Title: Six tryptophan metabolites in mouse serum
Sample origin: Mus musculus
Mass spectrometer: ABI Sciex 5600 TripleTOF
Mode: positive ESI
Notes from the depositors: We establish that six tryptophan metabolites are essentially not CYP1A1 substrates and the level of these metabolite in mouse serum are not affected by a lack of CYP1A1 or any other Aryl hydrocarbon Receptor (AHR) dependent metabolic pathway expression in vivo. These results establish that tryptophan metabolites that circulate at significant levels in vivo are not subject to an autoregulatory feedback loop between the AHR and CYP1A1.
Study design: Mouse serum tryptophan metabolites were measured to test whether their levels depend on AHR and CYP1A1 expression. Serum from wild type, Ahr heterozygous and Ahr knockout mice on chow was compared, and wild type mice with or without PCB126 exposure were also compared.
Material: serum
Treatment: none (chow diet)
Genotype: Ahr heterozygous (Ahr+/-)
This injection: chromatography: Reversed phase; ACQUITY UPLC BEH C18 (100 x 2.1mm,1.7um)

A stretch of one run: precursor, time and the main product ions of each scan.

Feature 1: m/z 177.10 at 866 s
1. 149.0233;999
2. 65.0405;250
3. 148.9028;227
4. 133.0989;143
5. 121.0202;68
6. 69.0715;52

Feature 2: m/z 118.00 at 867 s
1. 58.0658;999
2. 59.0733;342
3. 76.9329;214
4. 59.9316;113
5. 61.9308;69
6. 72.9395;62
7. 89.9384;55
8. 55.0552;54

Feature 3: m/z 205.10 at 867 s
1. 123.0800;999
2. 149.0237;316
3. 187.0161;106
4. 129.0732;59

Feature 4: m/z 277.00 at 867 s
1. 256.0283;999
2. 209.9359;413
3. 269.0111;339
4. 240.0987;333
5. 239.9943;290
6. 223.9983;254
7. 240.9955;203
8. 181.9291;179
9. 213.9261;162
10. 57.0707;153
11. 104.1088;126
12. 184.0723;124
13. 102.0924;119
14. 254.9526;114
15. 226.0161;105
16. 86.0972;99
17. 198.0899;98
18. 208.9264;94
19. 71.0886;93
20. 120.8993;91
21. 242.0058;91
22. 125.0017;89

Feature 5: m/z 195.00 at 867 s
1. 121.0300;999
2. 167.0693;767
3. 95.0499;750
4. 149.0624;367
5. 77.0387;249
6. 163.0758;247
7. 177.0895;215
8. 123.0798;143
9. 152.0602;106
10. 65.0392;95
11. 177.1261;86
12. 121.0637;71
13. 69.0715;54
14. 93.0377;52

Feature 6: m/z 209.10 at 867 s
1. 137.0640;999
2. 121.1010;563
3. 152.0872;210
4. 132.9060;197

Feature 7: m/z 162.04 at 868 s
1. 73.0292;999
2. 116.0725;404
3. 70.0672;120
4. 146.0923;115
5. 116.0638;105
6. 98.9594;71
7. 72.0455;40

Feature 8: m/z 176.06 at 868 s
1. 134.9332;999

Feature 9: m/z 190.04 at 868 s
1. 91.0514;999
2. 148.9072;929
3. 148.1280;927
4. 92.0588;548
5. 62.9309;151

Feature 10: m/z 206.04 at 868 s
1. 124.0843;999
2. 188.1116;757
3. 123.0763;612
4. 73.0283;590

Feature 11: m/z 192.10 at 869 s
1. 67.0562;999

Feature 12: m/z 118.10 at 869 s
1. 58.0648;999
2. 76.9317;258
3. 59.0723;254
4. 59.9293;200
5. 61.9249;119
6. 72.9369;78

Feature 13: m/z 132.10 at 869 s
1. 62.9294;999
2. 103.9545;381
3. 103.9602;220
4. 102.9516;156
5. 61.9305;121
6. 72.9324;105
7. 63.9282;101
8. 73.9364;53

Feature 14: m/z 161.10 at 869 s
1. 133.0661;999
2. 146.0828;444
3. 119.0840;195
4. 131.0841;137
5. 103.0540;121
6. 57.9316;45

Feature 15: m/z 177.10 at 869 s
1. 149.0224;999
2. 94.9008;487
3. 135.9251;385
4. 95.0934;322
5. 107.0805;244
6. 159.0510;238
7. 57.9342;215
8. 121.0303;208
9. 119.0492;206
10. 91.0532;180
11. 65.0370;171
12. 121.0994;156
13. 93.0672;91
14. 67.0527;77
15. 135.9328;55
16. 77.0384;41

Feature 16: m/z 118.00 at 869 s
1. 58.0650;999
2. 59.0723;313
3. 76.9334;145
4. 59.9300;138
5. 72.9348;95
6. 61.9264;58
7. 55.9359;50
8. 89.9354;42

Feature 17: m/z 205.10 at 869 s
1. 123.0809;999
2. 149.0222;328
3. 187.1492;126
4. 95.0862;116
5. 67.0527;60

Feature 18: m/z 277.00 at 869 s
1. 256.0233;999
2. 269.0092;620
3. 240.0966;455
4. 254.9549;447
5. 239.9940;373
6. 252.9394;356
7. 209.9284;290
8. 121.1033;277
9. 119.0884;275
10. 241.0046;261
11. 57.0705;245
12. 211.9344;245
13. 196.9522;197
14. 125.0037;188
15. 235.1644;172
16. 104.1041;171
17. 206.9329;161
18. 86.0991;156
19. 85.1018;155
20. 71.0861;145
21. 102.0962;141
22. 256.0503;134

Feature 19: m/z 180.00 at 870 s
1. 57.9326;999
2. 138.0981;514

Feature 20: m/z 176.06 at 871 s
1. 93.9000;999
2. 57.9325;294

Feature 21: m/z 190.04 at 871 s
1. 92.0545;999
2. 148.8982;318

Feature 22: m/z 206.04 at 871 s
1. 124.0868;999
2. 55.0533;375
3. 73.0293;216
4. 91.0530;121

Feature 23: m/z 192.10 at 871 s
1. 119.0474;999
2. 136.1259;712

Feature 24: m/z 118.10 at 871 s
1. 58.0653;999
2. 76.9325;271
3. 59.0715;252
4. 59.9306;211
5. 89.9358;84
6. 61.9279;64
7. 59.0805;56
8. 72.0884;41

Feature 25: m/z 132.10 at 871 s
1. 62.9290;999
2. 103.9559;326
3. 102.9570;124
4. 61.9303;96
5. 90.9049;70
6. 63.9307;59
7. 55.9350;55

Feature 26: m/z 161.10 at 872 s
1. 133.0687;999
2. 146.0859;814
3. 105.0660;592
4. 77.0401;422
5. 131.0514;330
6. 91.0534;275
7. 161.0963;122
8. 128.0598;109

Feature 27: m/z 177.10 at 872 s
1. 149.0226;999
2. 135.9265;706
3. 94.9000;481
4. 93.0369;346
5. 121.1030;345
6. 107.0889;302
7. 121.0315;148
8. 57.9303;137
9. 67.0525;110
10. 59.9311;104
11. 93.0699;65
12. 91.0532;64
13. 135.1223;52
14. 116.0630;48

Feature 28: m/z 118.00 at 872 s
1. 58.0658;999
2. 59.0748;291
3. 76.9339;267
4. 59.9292;117
5. 71.9333;95
6. 55.9353;67
7. 61.9266;48

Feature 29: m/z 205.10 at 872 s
1. 123.0811;999
2. 149.0232;450
3. 95.0856;98
4. 121.0246;88
5. 131.0934;69

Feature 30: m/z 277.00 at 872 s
1. 209.9392;999
2. 256.0382;993
3. 240.0969;962
4. 235.1715;846
5. 224.0023;635
6. 269.0171;566
7. 217.1967;559
8. 239.9955;481
9. 81.0665;466
10. 95.0861;437
11. 57.0734;391
12. 124.9999;347
13. 258.0150;332
14. 240.9986;321
15. 133.0961;318
16. 217.2095;305
17. 199.0302;195
18. 196.9487;194
19. 184.0741;187
20. 57.0679;156
21. 121.0991;152
22. 119.0835;151

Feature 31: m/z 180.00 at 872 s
1. 134.1028;999
2. 108.0816;179

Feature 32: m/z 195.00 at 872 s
1. 167.0711;999
2. 95.0489;647
3. 77.0392;612
4. 121.0285;599
5. 149.0571;261
6. 65.0392;149
7. 163.0782;128
8. 123.0721;101
9. 93.0313;88
10. 121.0427;80
11. 107.0473;76
12. 163.0724;47
13. 163.0839;47
14. 121.0684;41

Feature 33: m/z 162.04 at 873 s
1. 73.0291;999
2. 116.0699;549
3. 98.9620;205
4. 132.0869;135
5. 58.9436;113
6. 73.9551;101
7. 72.0471;100
8. 146.0966;73
9. 126.9657;66
10. 99.9685;59

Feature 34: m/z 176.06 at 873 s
1. 146.0920;999
2. 160.1080;392
3. 92.0593;99

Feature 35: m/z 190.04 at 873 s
1. 148.8931;999

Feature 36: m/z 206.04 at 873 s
1. 124.0843;999

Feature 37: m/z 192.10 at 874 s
1. 77.0408;999
2. 79.0566;607

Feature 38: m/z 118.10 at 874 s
1. 58.0657;999
2. 59.0734;463
3. 76.9317;196
4. 59.9295;184
5. 72.9367;104
6. 71.9310;83
7. 98.9584;49

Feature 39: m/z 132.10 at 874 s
1. 62.9295;999
2. 90.9016;517
3. 103.9572;472
4. 72.9287;226
5. 61.9275;208
6. 87.9537;93

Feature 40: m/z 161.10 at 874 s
1. 145.0829;999
2. 77.0370;728
3. 117.0659;673

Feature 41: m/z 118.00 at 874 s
1. 58.0650;999
2. 59.9284;223
3. 59.0738;215
4. 76.9343;203
5. 72.9357;141
6. 89.9446;52
7. 57.9365;47

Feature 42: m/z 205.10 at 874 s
1. 123.0812;999
2. 149.0228;739
3. 121.0355;246
4. 205.1029;214
5. 91.0566;120
6. 77.0370;44

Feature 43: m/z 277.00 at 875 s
1. 209.9271;999
2. 133.0963;796
3. 256.0183;709
4. 256.0305;473
5. 189.1717;406
6. 170.9923;386
7. 147.1175;359
8. 269.0051;323
9. 55.0219;292
10. 217.2065;290
11. 85.1032;273
12. 57.0746;223
13. 97.1045;194
14. 259.1955;159
15. 181.9289;133
16. 121.0953;108
17. 93.0683;95

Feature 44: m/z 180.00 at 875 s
1. 67.0589;999
2. 108.0729;634

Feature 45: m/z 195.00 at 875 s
1. 167.0691;999
2. 95.0495;854
3. 121.0291;809
4. 77.0394;747
5. 149.0588;376
6. 93.0372;196
7. 163.0695;159
8. 67.0554;148
9. 121.0992;100
10. 65.0371;55
11. 93.0717;44

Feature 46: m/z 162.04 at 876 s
1. 73.0286;999
2. 116.0694;370
3. 57.9326;335
4. 131.0683;288
5. 70.0641;210
6. 147.0989;102
7. 146.0889;101
8. 134.0647;97

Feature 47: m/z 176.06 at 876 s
1. 176.1474;999

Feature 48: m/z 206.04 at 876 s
1. 130.0711;999

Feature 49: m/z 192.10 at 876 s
1. 192.1296;999
2. 191.5978;166

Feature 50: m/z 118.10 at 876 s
1. 58.0646;999
2. 59.9294;137
3. 59.0702;136
4. 72.9369;134
5. 55.9352;73
6. 76.9331;52

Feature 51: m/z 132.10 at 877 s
1. 62.9292;999
2. 103.9550;552
3. 102.9494;73

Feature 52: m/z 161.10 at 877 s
1. 146.0871;999
2. 77.0409;435
3. 133.0663;381

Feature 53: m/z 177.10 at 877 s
1. 149.0256;999
2. 93.0317;280
3. 121.0264;137
4. 65.0381;117
5. 79.0536;111
6. 77.0406;109
7. 121.0419;46

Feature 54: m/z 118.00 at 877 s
1. 58.0638;999
2. 59.0720;355
3. 59.9305;167
4. 76.9341;123
5. 55.9339;97
6. 61.9266;68
7. 89.9447;61

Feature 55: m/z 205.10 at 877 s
1. 123.0800;999
2. 149.0243;94

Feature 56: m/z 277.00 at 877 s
1. 119.0873;999
2. 96.0885;898
3. 145.1006;827
4. 235.1772;702

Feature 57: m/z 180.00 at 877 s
1. 108.0815;999
2. 134.1015;371

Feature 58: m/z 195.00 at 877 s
1. 167.0719;999
2. 95.0484;976
3. 121.0321;859
4. 77.0384;760
5. 149.0622;520
6. 139.0369;309
7. 163.0683;272
8. 65.0375;158
9. 93.0351;95
10. 51.0237;82
11. 163.0824;42

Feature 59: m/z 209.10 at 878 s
1. 152.0880;999
2. 109.0652;697
3. 137.0594;619
4. 79.0517;339
5. 167.1416;185
6. 153.0934;177
7. 81.0674;172
8. 91.0559;91
9. 149.0972;87

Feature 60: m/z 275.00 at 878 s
1. 119.0838;999
2. 115.0550;327

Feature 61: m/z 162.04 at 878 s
1. 73.0288;999
2. 146.1002;250
3. 116.0727;81
4. 57.9376;57

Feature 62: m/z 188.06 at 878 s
1. 146.9006;999

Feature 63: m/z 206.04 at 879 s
1. 73.0248;999
